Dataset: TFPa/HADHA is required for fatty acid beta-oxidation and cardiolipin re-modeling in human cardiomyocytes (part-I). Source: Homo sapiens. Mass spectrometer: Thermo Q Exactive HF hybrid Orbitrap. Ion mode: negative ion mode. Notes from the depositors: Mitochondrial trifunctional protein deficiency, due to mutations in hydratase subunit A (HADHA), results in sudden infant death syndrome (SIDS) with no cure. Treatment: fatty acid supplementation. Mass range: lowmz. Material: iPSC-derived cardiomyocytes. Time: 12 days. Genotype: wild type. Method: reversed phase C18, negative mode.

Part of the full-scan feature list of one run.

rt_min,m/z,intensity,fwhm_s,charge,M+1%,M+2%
0.02,134.8639,8.8e5,2,-,-,-
0.03,123.9009,1.0e6,2,-,-,-
0.04,125.8990,4.4e5,4,-,-,-
0.04,208.9304,1.9e5,6,-,-,-
0.04,174.9690,1.9e5,8,-,-,-
0.04,203.8684,1.8e5,2,-,-,-
0.04,205.8667,1.7e5,2,-,-,-
0.06,212.1335,5.9e5,7,-,-,-
0.06,431.1927,1.1e5,7,-,-,-
0.07,492.1093,1.9e5,6,-,-,-
0.07,208.3520,1.3e5,4,-,-,-
0.07,231.9785,1.3e5,5,-,-,-
0.07,215.8975,1.3e5,3,-,-,-
0.08,257.8192,5.8e5,7,-,-,-
0.08,144.9148,2.7e5,9,-,-,-
0.08,135.9014,2.5e5,6,-,-,-
0.08,171.9097,2.4e5,9,-,-,-
0.08,259.8160,1.8e5,6,-,-,-
0.08,141.9201,1.2e5,5,-,-,-
0.08,115.9195,4.5e5,7,-,-,-
0.08,117.9275,4.5e5,7,-,-,-
0.08,197.8074,2.8e5,7,-,-,-
0.08,144.9224,2.4e5,3,-,-,-
0.08,100.9247,1.4e5,5,-,-,-
0.08,218.0058,1.2e5,4,-,-,-
0.09,100.9324,7.5e5,2,-,-,-
0.09,136.8906,6.2e5,5,-,-,-
0.09,118.9230,5.9e5,5,-,-,-
0.09,179.8409,1.8e5,7,-,-,-
0.09,118.9256,1.6e5,4,-,-,-
0.09,216.8533,1.3e5,4,-,-,-
0.09,161.9127,1.2e5,5,-,-,-
0.10,255.8222,5.3e5,7,-,-,-
0.10,135.8937,2.4e5,4,-,-,-
0.10,194.9054,2.1e5,8,-,-,-
0.10,195.8102,2.1e5,6,-,-,-
0.10,177.8439,2.0e5,7,-,-,-
0.10,159.9383,1.9e5,3,-,-,-
0.10,158.8699,1.8e5,5,-,-,-
0.10,150.8885,1.7e5,3,-,-,-
0.10,201.9057,1.5e5,7,-,-,-
0.10,199.8045,1.3e5,6,-,-,-
0.10,132.8991,1.2e5,4,-,-,-
0.11,153.8676,2.4e5,5,-,-,-
0.11,494.1062,1.7e5,6,-,-,-
0.11,155.8646,1.5e5,7,-,-,-
0.11,101.9325,1.1e5,4,-,-,-
0.13,116.9332,8.1e5,2,-,-,-
0.13,120.0555,4.2e5,9,-,-,-
0.14,212.1273,3.7e5,9,-,-,-
0.15,116.9332,7.2e5,2,-,-,-
0.15,118.0399,4.7e5,6,-,-,-
0.18,119.9458,4.8e5,4,-,-,-
0.20,212.0934,2.2e5,17,-,-,-
0.21,127.0001,6.7e5,12,-,-,-
0.21,100.9324,5.0e5,10,-,-,-
0.25,143.9904,2.6e5,7,-,-,-
0.33,212.0174,6.5e5,9,-,-,-
0.34,143.9146,9.5e5,5,-,-,-
0.34,269.0303,3.5e5,2,-,-,-
0.36,179.8397,1.0e6,3,-,-,-
0.36,268.8011,9.8e5,1,-,-,-
0.36,146.8657,9.1e5,1,-,-,-
0.36,367.2440,8.9e5,2,1,18,40
0.36,144.8686,8.8e5,1,-,-,-
0.36,161.8414,7.5e5,1,-,-,-
0.36,158.8458,6.3e5,3,-,-,-
0.36,171.8878,5.9e5,1,-,-,-
0.36,121.9429,5.7e5,2,-,-,-
0.36,270.7982,5.6e5,1,-,-,-
0.36,266.8040,5.3e5,1,-,-,-
0.36,231.0178,5.2e5,2,-,-,-
0.36,152.8827,5.0e5,2,-,-,-
0.36,210.8421,4.4e5,1,-,-,-
0.36,259.8160,4.4e5,2,-,-,-
0.36,176.8359,4.0e5,2,-,-,-
0.36,177.8440,4.0e5,2,-,-,-
0.36,157.8617,3.9e5,2,-,-,-
0.36,130.8881,3.8e5,1,-,-,-
0.36,180.8588,3.6e5,2,-,-,-
0.36,150.8856,3.5e5,2,-,-,-
0.36,193.8537,3.4e5,1,-,-,-
0.36,177.8591,2.7e5,2,-,-,-
0.36,220.9707,2.6e5,1,-,-,-
0.36,174.8601,2.6e5,1,-,-,-
0.36,156.8649,2.4e5,2,-,-,-
0.36,239.0592,2.3e5,2,-,-,-
0.36,178.8583,2.1e5,1,-,-,-
0.36,259.1189,2.0e5,2,-,-,-
0.36,194.9053,2.0e5,4,-,-,-
0.36,222.9676,1.8e5,1,-,-,-
0.36,154.8798,1.5e5,2,-,-,-
0.37,218.1030,1.0e6,1,-,-,-
0.37,187.8603,7.9e5,2,-,-,-
0.37,154.8679,6.4e5,2,-,-,-
0.37,132.8990,5.2e5,3,-,-,-
0.37,152.8710,5.0e5,2,-,-,-
0.37,189.8569,5.0e5,2,-,-,-
0.37,137.8908,4.9e5,2,-,-,-
0.37,171.9461,4.2e5,2,-,-,-
0.37,121.0281,3.0e5,1,-,-,-
0.37,125.8720,2.8e5,2,-,-,-
0.37,133.0131,2.6e5,2,-,-,-
0.37,394.2629,2.4e5,1,-,-,-
0.37,161.9126,2.1e5,1,-,-,-
0.37,174.0400,2.0e5,2,-,-,-
0.37,179.8595,1.5e5,2,-,-,-
0.37,137.0345,6.3e5,3,-,-,-
0.37,132.0192,5.7e5,15,-,-,-
0.37,258.1713,3.1e5,2,-,-,-
0.37,215.8858,2.8e5,1,-,-,-
0.37,133.9906,2.5e5,2,-,-,-
0.37,411.0078,2.4e5,2,-,-,-
0.37,211.0972,1.9e5,2,-,-,-
0.37,115.0025,1.8e5,2,-,-,-
0.37,115.0753,1.4e5,9,-,-,-
0.37,201.0765,1.3e5,3,-,-,-
0.38,230.9966,8.2e5,2,-,-,-
0.38,390.1595,7.6e5,2,-,-,-
0.38,365.1176,6.8e5,2,-,-,-
0.38,212.0154,6.5e5,4,-,-,-
0.38,433.0169,6.3e5,2,-,-,-
0.38,110.9745,3.8e5,2,-,-,-
0.38,203.0014,2.9e5,2,-,-,-
0.38,129.0546,2.6e5,2,-,-,-
0.38,143.0702,2.3e5,2,-,-,-
0.38,185.0816,1.5e5,4,-,-,-
0.38,155.0703,1.2e5,6,-,-,-
0.39,186.1129,9.6e5,3,-,-,-
0.39,297.0798,9.4e5,2,-,-,-
0.39,377.0856,9.3e5,2,1,15,40
0.39,407.1179,8.9e5,2,-,-,-
0.39,276.0772,7.3e5,2,-,-,-
0.39,543.1659,5.8e5,2,1,22,-
0.39,157.0860,5.2e5,4,-,-,-
0.39,292.0723,4.5e5,2,-,-,-
0.39,337.0541,3.8e5,2,-,-,-
0.39,457.1376,3.4e5,2,-,-,-
0.39,241.0290,2.6e5,2,-,-,-
0.39,207.0117,2.5e5,2,-,-,-
0.39,122.0348,2.5e5,11,-,-,-
0.39,159.1017,2.5e5,3,-,-,-
0.39,139.0060,2.2e5,3,-,-,-
0.39,200.1286,1.9e5,2,-,-,-
0.39,169.0509,1.4e5,3,-,-,-
0.40,293.1792,9.3e5,2,-,-,-
0.40,505.2483,8.8e5,1,-,-,-
0.40,265.1480,8.1e5,1,-,-,-
0.40,160.9345,6.0e5,3,-,-,-
0.40,243.0620,5.4e5,2,-,-,-
0.40,297.1529,4.7e5,1,-,-,-
0.40,227.2014,3.9e5,3,-,-,-
0.40,316.1166,3.3e5,1,-,-,-
0.40,226.0578,3.3e5,2,-,-,-
0.40,139.9834,3.2e5,3,-,-,-
0.40,242.0796,3.0e5,2,-,-,-
0.40,219.0337,2.5e5,3,-,-,-
0.40,115.0196,2.2e5,3,-,-,-
0.40,115.0389,1.8e5,3,-,-,-
0.40,269.0879,9.6e5,2,-,-,-
0.40,101.0231,9.0e5,2,-,-,-
0.40,214.1444,8.7e5,3,-,-,-
0.40,173.0811,8.7e5,2,-,-,-
0.40,118.0399,8.0e5,13,-,-,-
0.40,209.0663,7.1e5,3,-,-,-
0.40,268.1037,6.6e5,1,-,-,-
0.40,131.0337,6.0e5,2,-,-,-
0.40,120.0555,5.6e5,13,-,-,-
0.40,205.0519,5.3e5,3,-,-,-
0.40,149.0446,4.4e5,3,-,-,-
0.40,146.0448,4.1e5,2,-,-,-
0.40,463.3285,3.4e5,2,-,-,-
0.40,201.1127,2.4e5,3,-,-,-
0.40,111.0188,2.4e5,3,-,-,-
0.40,115.0290,2.0e5,2,-,-,-
0.41,328.1070,8.5e5,2,-,-,-
0.41,100.9323,8.2e5,7,-,-,-
0.41,296.1351,8.2e5,1,-,-,-
0.41,358.1513,5.5e5,2,-,-,-
0.41,131.0451,4.9e5,4,-,-,-
0.41,344.1351,4.6e5,3,-,-,-
0.41,262.0696,2.6e5,3,-,-,-
0.41,326.1106,2.0e5,2,-,-,-
0.41,122.0600,2.0e5,3,-,-,-
0.41,125.0232,1.9e5,2,-,-,-
0.42,140.9837,9.6e5,4,-,-,-
0.42,238.9938,9.0e5,3,-,-,-
0.42,306.9816,8.6e5,3,-,-,-
0.42,485.0034,8.3e5,3,-,-,-
0.42,232.9751,8.1e5,2,-,-,-
0.42,118.0497,7.7e5,3,-,-,-
0.42,234.9754,6.7e5,2,-,-,-
0.42,470.9873,5.6e5,1,-,-,-
0.42,228.1603,4.6e5,4,-,-,-
0.42,552.9907,3.5e5,2,-,-,-
0.42,456.9724,2.9e5,2,-,-,-
0.42,567.0064,2.9e5,1,-,-,-
0.42,104.0341,2.7e5,3,-,-,-
0.42,374.9690,2.3e5,2,-,-,-
0.42,213.0489,8.5e5,3,-,-,-
0.42,388.9847,8.1e5,2,-,-,-
0.42,166.0501,7.7e5,3,-,-,-
0.42,113.0232,5.8e5,3,-,-,-
0.42,134.0460,4.8e5,3,-,-,-
0.42,158.9381,4.5e5,3,-,-,-
0.42,216.0307,4.0e5,3,-,-,-
0.42,228.0641,2.5e5,3,-,-,-
0.42,404.9584,1.7e5,2,-,-,-
0.43,324.1792,3.9e5,2,-,-,-
0.43,244.0647,3.7e5,5,-,-,-
0.43,107.0239,2.2e5,12,-,-,-
0.43,172.0220,2.1e5,4,-,-,-
0.43,199.0775,2.1e5,2,-,-,-
0.43,292.9659,1.5e5,3,-,-,-
0.44,130.9430,1.0e6,2,-,-,-
0.44,114.9351,8.2e5,3,-,-,-
0.44,115.9195,7.2e5,3,-,-,-
0.44,232.0589,4.3e5,3,-,-,-
0.44,116.9333,4.1e5,9,-,-,-
0.44,214.0507,3.8e5,2,-,-,-
0.44,255.0097,3.6e5,2,-,-,-
0.44,101.9325,3.3e5,3,-,-,-
0.44,233.0025,2.2e5,3,-,-,-
0.44,345.0157,2.0e5,2,-,-,-
0.44,258.0804,1.9e5,3,-,-,-
0.44,240.9935,1.7e5,3,-,-,-
0.44,224.9781,1.7e5,2,-,-,-
0.44,395.1498,1.5e5,2,-,-,-
0.44,342.0878,1.5e5,2,-,-,-
0.44,129.0044,1.5e5,3,-,-,-
0.44,185.1176,1.5e5,3,-,-,-
0.44,285.0858,1.4e5,3,-,-,-
0.45,229.0866,8.8e5,4,1,17,-
0.45,259.0976,7.5e5,3,-,-,-
0.45,365.1395,3.7e5,4,-,-,-
0.45,174.0552,3.3e5,3,-,-,-
0.45,159.0555,3.0e5,3,-,-,-
0.45,118.0035,2.4e5,11,-,-,-
0.45,136.0505,1.8e5,5,-,-,-
0.45,110.0348,1.6e5,4,-,-,-
0.45,319.1333,1.5e5,2,-,-,-
0.45,153.0547,1.3e5,2,-,-,-
0.45,123.0439,3.7e5,3,-,-,-
0.45,119.0239,3.1e5,133,-,-,-
0.45,144.0192,1.6e5,4,-,-,-
0.45,123.0188,1.4e5,4,-,-,-
0.45,124.0505,1.3e5,3,-,-,-
0.45,289.0870,1.2e5,2,-,-,-
0.46,163.0326,9.7e5,3,-,-,-
0.46,164.0456,5.4e5,8,1,8,-
0.46,141.0450,4.8e5,4,-,-,-
0.46,121.0395,2.7e5,12,-,-,-
0.46,146.0237,2.3e5,3,-,-,-
0.46,179.0277,1.8e5,2,-,-,-
0.46,133.0509,1.6e5,3,-,-,-
0.46,172.0396,1.6e5,3,-,-,-
0.46,160.0507,1.3e5,2,-,-,-
0.46,158.0350,1.3e5,3,-,-,-
0.47,232.9752,3.7e5,8,-,-,-
0.47,335.1288,3.2e5,3,-,-,-
0.47,144.0444,2.7e5,2,-,-,-
0.47,131.0603,2.0e5,2,-,-,-
0.47,261.9784,1.6e5,2,-,-,-
0.48,138.0186,5.6e5,2,-,-,-
0.48,129.9746,3.3e5,4,-,-,-
0.48,270.2077,3.1e5,2,-,-,-
0.48,151.0390,2.6e5,4,-,-,-
0.48,378.2760,2.1e5,2,-,-,-
0.48,171.0667,2.0e5,9,-,-,-
0.48,212.1000,1.2e5,12,-,-,-
0.48,181.9733,2.3e5,2,-,-,-
0.48,165.0401,1.8e5,2,-,-,-
0.48,254.9117,1.8e5,2,-,-,-
0.48,213.1492,1.3e5,2,-,-,-
0.48,233.9661,1.2e5,2,-,-,-
0.49,354.9475,1.6e5,2,-,-,-
0.49,169.0862,1.6e5,2,-,-,-
0.49,469.3646,1.5e5,2,-,-,-
0.49,250.9564,1.5e5,2,-,-,-
0.49,208.3500,1.3e5,3,-,-,-
0.50,116.9273,8.1e5,2,-,-,-
0.50,212.1295,6.8e5,6,-,-,-
0.50,150.0009,4.5e5,2,-,-,-
0.50,212.0557,2.6e5,8,-,-,-
0.50,199.0760,2.4e5,3,-,-,-
0.50,212.0967,1.4e5,8,-,-,-
0.51,239.1288,5.5e5,2,-,-,-
0.51,250.0478,2.6e5,2,-,-,-
0.51,195.1384,1.2e5,1,-,-,-
0.51,143.1067,3.5e5,2,-,-,-
0.51,152.0343,1.6e5,2,-,-,-
0.52,211.2277,1.6e5,4,-,-,-
0.52,212.9268,1.6e5,8,-,-,-
0.52,215.8962,1.1e5,4,-,-,-
0.53,365.1185,2.7e5,3,1,35,-
0.53,160.9345,2.1e5,5,-,-,-
0.53,194.9054,1.7e5,5,-,-,-
0.54,247.0440,1.4e5,2,-,-,-
0.54,266.9889,1.4e5,2,-,-,-
0.54,114.9351,4.0e5,56,-,-,-
0.54,402.2611,3.8e5,2,-,-,-
0.54,375.2421,2.9e5,2,-,-,-
0.54,143.9904,2.5e5,8,-,-,-
0.55,185.1111,3.5e5,2,-,-,-
0.55,108.0191,1.4e5,9,-,-,-
0.55,321.2071,1.2e5,3,-,-,-
0.56,143.9145,5.3e5,4,-,-,-
0.56,289.0869,1.9e5,2,-,-,-
0.57,118.0399,4.8e5,3,-,-,-
0.57,212.0523,1.3e5,3,-,-,-
0.57,394.2631,1.2e5,5,-,-,-
0.57,118.9683,1.2e5,5,-,-,-
0.57,381.2285,3.9e5,3,1,27,-
0.57,367.2127,1.6e5,3,-,-,-
0.57,121.9428,1.5e5,4,-,-,-
0.57,157.9697,1.2e5,3,-,-,-
0.58,273.0923,4.7e5,3,1,22,-
0.58,119.9458,3.8e5,5,-,-,-
0.59,212.1000,1.2e5,6,-,-,-
0.60,212.1290,6.3e5,3,-,-,-
0.60,297.1529,7.9e5,3,-,-,-
0.60,212.0838,6.5e5,10,-,-,-
0.60,239.0594,4.9e5,2,-,-,-
0.60,117.9275,4.1e5,8,-,-,-
0.61,212.0210,5.0e5,3,-,-,-
0.61,199.1698,2.5e5,2,-,-,-
0.61,181.0085,1.6e5,4,-,-,-
0.61,133.0396,1.4e5,17,-,-,-
0.62,108.5687,8.7e5,3,-,-,-
0.62,492.1811,8.4e5,4,1,31,-
0.62,105.0624,7.4e5,3,-,-,-
0.62,358.2130,6.4e5,2,-,-,-
0.62,289.1789,5.7e5,3,-,-,-
0.62,459.2614,5.4e5,2,-,-,-
0.62,141.0001,5.1e5,28,-,-,-
0.62,108.8171,4.6e5,3,-,-,-
0.62,105.0646,3.5e5,2,-,-,-
0.62,809.5199,2.6e5,2,-,-,-
0.62,116.0242,2.4e5,14,-,-,-
0.62,105.3134,1.5e5,2,-,-,-
0.62,630.4856,1.3e5,2,-,-,-
0.62,102.5572,1.2e5,3,-,-,-
0.63,202.9868,4.8e5,6,-,-,-
0.63,102.5552,3.2e5,3,-,-,-
0.63,304.2452,1.1e5,3,-,-,-
0.64,134.8935,8.4e5,20,-,-,-
0.64,136.8905,3.2e5,15,-,-,-
0.65,171.1382,9.5e5,2,-,-,-
0.65,118.0398,5.3e5,7,-,-,-
0.65,114.9329,1.8e5,11,-,-,-
0.66,120.0555,4.6e5,10,-,-,-
0.66,365.1184,2.6e5,3,-,-,-
0.66,142.0400,2.3e5,40,-,-,-
0.66,211.1336,1.7e5,1,-,-,-
0.66,473.2181,1.4e5,1,-,-,-
0.68,619.2896,4.1e5,2,-,-,-
0.68,388.2607,1.8e5,2,-,-,-
0.68,448.2820,1.4e5,2,-,-,-
0.68,212.1343,4.3e5,2,-,-,-
0.68,225.1856,4.3e5,1,-,-,-
0.68,396.1460,1.4e5,2,-,-,-
0.68,393.1722,1.2e5,3,-,-,-
0.69,212.0171,7.4e5,16,1,9,-
0.69,233.1031,1.6e5,2,-,-,-
0.70,212.1280,4.5e5,6,-,-,-
0.71,374.2912,5.5e5,2,1,17,-
0.71,119.9458,4.5e5,6,-,-,-
0.71,143.9904,1.8e5,5,-,-,-
0.71,360.2760,1.3e5,2,-,-,-
0.71,350.2466,1.1e5,2,-,-,-
0.71,397.2344,1.1e5,2,-,-,-
0.71,143.9146,8.5e5,9,-,-,-
0.71,118.9230,1.2e5,7,-,-,-
0.71,171.9097,1.2e5,5,-,-,-
0.72,293.1792,1.0e6,1,-,-,-
0.72,197.0965,8.5e5,2,-,-,-
0.72,271.2278,5.7e5,2,-,-,-
0.72,340.2492,4.9e5,1,-,-,-
0.72,225.1492,3.5e5,2,-,-,-
0.72,160.8411,2.2e5,32,-,-,-
0.72,162.8382,2.0e5,29,-,-,-
0.72,295.2280,1.8e5,2,-,-,-
0.73,227.2014,9.9e5,2,-,-,-
0.73,185.1540,7.3e5,1,-,-,-
0.73,313.0785,4.5e5,1,-,-,-
0.73,297.2437,1.4e5,2,-,-,-
0.73,173.1036,1.3e5,20,-,-,-
0.74,212.1342,4.6e5,3,-,-,-
0.74,139.0389,3.9e5,1,-,-,-
0.74,223.1702,3.3e5,1,-,-,-
0.74,145.0509,2.3e5,93,-,-,-
0.74,431.1929,1.3e5,5,1,47,-
0.75,100.9325,8.4e5,4,-,-,-
0.75,116.9713,2.8e5,27,-,-,-
0.76,127.0005,6.6e5,4,-,-,-
0.76,212.0204,5.5e5,5,1,13,-
0.76,121.9428,1.7e5,4,-,-,-
0.76,121.0283,1.2e5,11,-,-,-
0.78,212.1001,1.4e5,12,-,-,-
0.80,131.0352,1.3e5,44,-,-,-
